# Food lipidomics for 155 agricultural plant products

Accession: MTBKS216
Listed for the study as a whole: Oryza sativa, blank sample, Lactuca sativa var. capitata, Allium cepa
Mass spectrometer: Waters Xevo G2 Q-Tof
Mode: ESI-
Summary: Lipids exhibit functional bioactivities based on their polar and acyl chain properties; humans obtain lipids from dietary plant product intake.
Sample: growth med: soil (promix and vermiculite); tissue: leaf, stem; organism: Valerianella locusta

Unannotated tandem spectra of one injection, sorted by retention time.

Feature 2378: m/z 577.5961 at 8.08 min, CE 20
m/z	Rel. Int. %
132.8679	1
297.2333	1
300.8506	1
498.4013	2
577.5953	100

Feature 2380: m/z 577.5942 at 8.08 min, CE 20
m/z	Rel. Int. %
214.8787	1
559.5789	1
559.8106	4
569.5414	3
574.8961	1
577.5999	100

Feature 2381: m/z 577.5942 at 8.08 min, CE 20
m/z	Rel. Int. %
197.8080	1
206.7844	3
283.9795	1
345.1057	1
577.5905	100

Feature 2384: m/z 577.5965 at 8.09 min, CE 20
m/z	Rel. Int. %
113.9736	1
162.0832	1
304.9015	17
304.9450	1
305.0430	1
381.0679	1
577.5959	100

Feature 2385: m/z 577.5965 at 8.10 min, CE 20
m/z	Rel. Int. %
421.3973	1
451.3869	2
560.6221	2
574.0799	4
576.0877	1
577.5945	100
